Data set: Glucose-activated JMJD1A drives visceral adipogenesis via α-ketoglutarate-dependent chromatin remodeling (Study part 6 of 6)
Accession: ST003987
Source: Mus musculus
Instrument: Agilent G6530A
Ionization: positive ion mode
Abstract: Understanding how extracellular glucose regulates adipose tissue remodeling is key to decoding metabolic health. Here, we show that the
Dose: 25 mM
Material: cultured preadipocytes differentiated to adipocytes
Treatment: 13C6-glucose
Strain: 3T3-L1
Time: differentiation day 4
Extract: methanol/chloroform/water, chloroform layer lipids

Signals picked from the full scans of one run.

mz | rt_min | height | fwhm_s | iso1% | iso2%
114.109 | 16.20 | 5.2e2 | 40 | - | -
887.807 | 16.20 | 3.4e2 | 11 | - | -
367.372 | 16.20 | 2.9e2 | 13 | - | -
820.759 | 16.22 | 6.3e2 | 9 | - | -
819.776 | 16.22 | 5.2e2 | 9 | - | -
901.797 | 16.23 | 9.4e2 | 22 | - | -
818.775 | 16.23 | 6.0e2 | 9 | - | -
101.065 | 16.23 | 4.0e2 | 3 | - | -
814.766 | 16.24 | 1.0e3 | 8 | - | -
415.303 | 16.24 | 3.4e2 | 9 | - | -
115.075 | 16.25 | 2.9e2 | 13 | - | -
860.775 | 16.25 | 2.8e2 | 5 | - | -
424.267 | 16.26 | 2.5e2 | 7 | - | -
296.242 | 16.28 | 6.8e2 | 24 | - | -
437.344 | 16.28 | 2.8e2 | 12 | - | -
509.491 | 16.29 | 4.5e2 | 10 | - | -
121.101 | 16.29 | 2.8e2 | 7 | - | -
781.741 | 16.32 | 3.8e2 | 9 | 52 | -
202.146 | 16.32 | 3.4e2 | 15 | - | -
109.073 | 16.32 | 2.8e2 | 5 | - | -
141.111 | 16.32 | 2.6e2 | 5 | - | -
122.096 | 16.33 | 4.2e2 | 17 | - | -
282.280 | 16.34 | 3.6e2 | 20 | - | -
241.175 | 16.34 | 3.2e2 | 17 | - | -
780.740 | 16.35 | 5.4e2 | 9 | - | -
207.160 | 16.36 | 4.0e2 | 42 | - | -
183.090 | 16.36 | 3.8e2 | 54 | - | -
420.232 | 16.37 | 4.3e2 | 26 | - | -
448.288 | 16.37 | 3.6e2 | 47 | 38 | -
205.142 | 16.37 | 3.5e2 | 28 | - | -
127.110 | 16.37 | 2.6e2 | 6 | - | -
367.372 | 16.37 | 2.5e2 | 14 | - | -
209.201 | 16.38 | 5.5e2 | 68 | - | -
808.748 | 16.39 | 3.1e2 | 15 | - | -
507.473 | 16.39 | 3.0e2 | 9 | - | -
167.107 | 16.39 | 2.7e2 | 19 | - | -
537.518 | 16.39 | 2.5e2 | 10 | 53 | -
117.096 | 16.39 | 2.5e2 | 7 | - | -
535.506 | 16.40 | 1.0e3 | 10 | - | -
142.123 | 16.40 | 6.0e2 | 30 | - | -
188.130 | 16.40 | 4.6e2 | 11 | - | -
139.117 | 16.40 | 3.6e2 | 11 | - | -
101.067 | 16.40 | 2.6e2 | 12 | - | -
951.815 | 16.40 | 2.5e2 | 13 | 78 | -
101.108 | 16.41 | 5.2e2 | 104 | - | -
873.814 | 16.41 | 5.2e2 | 8 | - | -
111.117 | 16.41 | 2.5e2 | 14 | - | -
143.117 | 16.41 | 2.5e2 | 7 | - | -
536.510 | 16.44 | 5.1e2 | 7 | - | -
297.243 | 16.44 | 2.8e2 | 29 | - | -
127.079 | 16.44 | 2.6e2 | 7 | - | -
280.160 | 16.45 | 4.9e2 | 13 | - | -
329.160 | 16.45 | 3.6e2 | 41 | - | -
155.110 | 16.45 | 2.6e2 | 11 | - | -
155.072 | 16.45 | 2.6e2 | 8 | - | -
313.327 | 16.46 | 2.6e2 | 6 | - | -
114.091 | 16.47 | 3.2e2 | 9 | - | -
219.175 | 16.48 | 3.2e2 | 47 | - | -
133.086 | 16.48 | 2.5e2 | 33 | - | -
891.809 | 16.49 | 6.3e2 | 10 | - | -
237.180 | 16.49 | 3.0e2 | 16 | - | -
388.270 | 16.50 | 3.5e2 | 44 | - | -
226.199 | 16.50 | 2.7e2 | 15 | - | -
205.146 | 16.50 | 2.6e2 | 9 | - | -
129.101 | 16.51 | 7.7e2 | 58 | - | -
880.785 | 16.51 | 6.3e2 | 7 | - | -
424.260 | 16.51 | 4.4e2 | 9 | - | -
185.114 | 16.51 | 3.8e2 | 18 | - | -
114.094 | 16.51 | 3.1e2 | 5 | - | -
838.793 | 16.53 | 6.4e2 | 9 | - | -
428.379 | 16.53 | 4.0e2 | 39 | - | -
283.262 | 16.53 | 3.6e2 | 14 | - | -
224.128 | 16.53 | 3.5e2 | 59 | - | -
127.084 | 16.53 | 3.1e2 | 11 | - | -
203.120 | 16.53 | 2.7e2 | 5 | - | -
844.828 | 16.53 | 2.5e2 | 4 | 84 | -
839.801 | 16.54 | 5.6e2 | 4 | 58 | -
893.815 | 16.54 | 3.3e2 | 15 | - | -
188.127 | 16.55 | 3.7e2 | 6 | - | -
854.057 | 16.55 | 3.2e2 | 21 | - | -
269.216 | 16.56 | 4.2e2 | 5 | - | -
129.057 | 16.56 | 3.1e2 | 7 | - | -
109.101 | 16.57 | 4.2e2 | 10 | - | -
892.812 | 16.57 | 4.0e2 | 20 | - | -
199.170 | 16.57 | 3.8e2 | 87 | - | -
551.502 | 16.57 | 3.8e2 | 10 | - | -
188.130 | 16.59 | 5.9e2 | 10 | - | -
895.817 | 16.59 | 2.6e2 | 14 | - | -
252.187 | 16.60 | 8.9e2 | 48 | - | -
867.822 | 16.60 | 3.7e2 | 14 | - | -
419.315 | 16.60 | 3.2e2 | 36 | - | -
127.112 | 16.60 | 2.7e2 | 22 | - | -
863.817 | 16.61 | 9.2e2 | 7 | - | -
871.716 | 16.62 | 2.8e2 | 9 | - | -
185.117 | 16.64 | 3.6e2 | 25 | - | -
226.195 | 16.64 | 3.3e2 | 4 | - | -
241.170 | 16.64 | 2.9e2 | 5 | - | -
577.518 | 16.64 | 2.8e2 | 9 | - | -
894.817 | 16.64 | 2.5e2 | 19 | - | -
865.816 | 16.65 | 8.2e2 | 9 | - | -
347.244 | 16.65 | 3.3e2 | 33 | - | -
884.815 | 16.66 | 5.5e2 | 4 | - | -
794.742 | 16.66 | 3.4e2 | 7 | 53 | -
112.077 | 16.66 | 2.6e2 | 15 | - | -
419.311 | 16.66 | 2.5e2 | 6 | - | -
141.112 | 16.66 | 2.5e2 | 5 | - | -
296.242 | 16.68 | 7.4e2 | 54 | - | -
284.294 | 16.68 | 5.9e2 | 97 | - | -
107.070 | 16.68 | 3.7e2 | 20 | - | -
111.117 | 16.68 | 2.9e2 | 12 | - | -
822.754 | 16.69 | 3.8e2 | 39 | - | -
404.237 | 16.69 | 2.6e2 | 8 | - | -
209.197 | 16.70 | 4.8e2 | 6 | - | -
111.090 | 16.70 | 4.7e2 | 63 | - | -
127.081 | 16.71 | 3.8e2 | 27 | - | -
448.288 | 16.71 | 3.6e2 | 47 | - | -
145.097 | 16.71 | 2.5e2 | 7 | - | -
435.317 | 16.71 | 2.5e2 | 16 | - | -
889.835 | 16.72 | 3.9e2 | 9 | - | -
183.092 | 16.72 | 3.5e2 | 12 | - | -
141.116 | 16.72 | 2.7e2 | 9 | - | -
239.151 | 16.72 | 2.5e2 | 4 | - | -
107.070 | 16.74 | 3.7e2 | 20 | - | -
932.834 | 16.74 | 3.4e2 | 17 | - | -
324.232 | 16.74 | 2.8e2 | 26 | - | -
281.208 | 16.75 | 3.0e2 | 5 | - | -
854.062 | 16.75 | 2.9e2 | 8 | - | -
422.230 | 16.75 | 2.5e2 | 26 | - | -
820.754 | 16.76 | 3.7e2 | 5 | 52 | -
282.280 | 16.76 | 3.4e2 | 22 | - | -
918.835 | 16.77 | 2.9e2 | 9 | - | -
127.111 | 16.78 | 2.8e2 | 9 | - | -
267.229 | 16.78 | 2.6e2 | 5 | - | -
165.076 | 16.79 | 2.8e2 | 27 | - | -
114.091 | 16.79 | 2.8e2 | 19 | - | -
139.119 | 16.79 | 2.5e2 | 9 | - | -
437.345 | 16.80 | 2.9e2 | 22 | - | -
280.160 | 16.81 | 3.7e2 | 16 | - | -
255.231 | 16.81 | 3.5e2 | 25 | - | -
909.837 | 16.81 | 3.1e2 | 8 | 63 | 70
313.328 | 16.81 | 2.8e2 | 7 | - | -
283.264 | 16.81 | 2.5e2 | 6 | - | -
114.106 | 16.82 | 5.0e2 | 6 | - | -
406.218 | 16.82 | 5.0e2 | 36 | - | -
930.836 | 16.82 | 3.5e2 | 13 | - | -
281.214 | 16.82 | 3.3e2 | 12 | - | -
203.123 | 16.82 | 2.6e2 | 9 | - | -
929.825 | 16.83 | 3.2e2 | 17 | - | -
444.402 | 16.85 | 2.7e2 | 3 | - | -
365.357 | 16.86 | 4.7e2 | 12 | - | -
524.572 | 16.86 | 4.7e2 | 10 | 41 | -
199.170 | 16.86 | 4.0e2 | 10 | - | -
130.089 | 16.86 | 2.5e2 | 7 | - | -
401.289 | 16.87 | 6.5e2 | 71 | - | -
908.831 | 16.87 | 4.8e2 | 13 | - | -
114.110 | 16.87 | 3.8e2 | 3 | - | -
806.754 | 16.87 | 2.6e2 | 4 | - | -
927.817 | 16.88 | 6.3e2 | 10 | - | -
373.260 | 16.88 | 3.5e2 | 17 | - | -
846.791 | 16.88 | 3.0e2 | 6 | - | -
155.068 | 16.88 | 2.7e2 | 5 | - | -
269.214 | 16.89 | 5.0e2 | 4 | - | -
365.361 | 16.89 | 4.3e2 | 5 | - | -
782.754 | 16.89 | 4.0e2 | 8 | 45 | -
141.113 | 16.89 | 2.8e2 | 4 | - | -
109.075 | 16.90 | 3.5e2 | 17 | - | -
924.011 | 16.90 | 2.9e2 | 29 | - | -
237.178 | 16.90 | 2.7e2 | 6 | - | -
509.492 | 16.91 | 8.6e2 | 8 | 44 | -
926.814 | 16.91 | 8.5e2 | 10 | - | -
280.163 | 16.91 | 4.3e2 | 7 | - | -
109.073 | 16.91 | 3.0e2 | 6 | - | -
241.213 | 16.92 | 3.9e2 | 17 | - | -
155.112 | 16.92 | 2.8e2 | 7 | - | -
155.108 | 16.93 | 4.4e2 | 4 | - | -
124.094 | 16.93 | 2.5e2 | 5 | - | -
868.815 | 16.95 | 5.0e2 | 5 | - | -
127.114 | 16.95 | 2.8e2 | 7 | - | -
472.432 | 16.95 | 2.7e2 | 42 | - | -
870.816 | 16.96 | 4.2e2 | 9 | 79 | -
415.304 | 16.97 | 3.4e2 | 14 | - | -
832.767 | 16.98 | 3.0e2 | 7 | 60 | -
168.124 | 16.98 | 2.9e2 | 17 | - | -
155.071 | 16.99 | 2.8e2 | 5 | - | -
347.248 | 16.99 | 2.6e2 | 13 | - | -
435.319 | 17.00 | 2.7e2 | 14 | - | -
952.832 | 17.01 | 5.0e2 | 7 | 64 | 26
122.097 | 17.01 | 3.8e2 | 6 | - | -
362.341 | 17.01 | 3.7e2 | 4 | - | -
202.145 | 17.01 | 3.5e2 | 19 | - | -
207.157 | 17.01 | 3.1e2 | 7 | - | -
125.097 | 17.01 | 2.5e2 | 12 | - | -
882.793 | 17.02 | 6.0e2 | 11 | - | -
269.215 | 17.02 | 4.5e2 | 5 | - | -
107.071 | 17.02 | 2.8e2 | 13 | - | -
404.236 | 17.03 | 2.8e2 | 25 | - | -
437.344 | 17.04 | 3.0e2 | 54 | - | -
820.733 | 17.04 | 3.0e2 | 15 | - | -
101.070 | 17.04 | 2.6e2 | 5 | - | -
420.233 | 17.07 | 4.2e2 | 21 | - | -
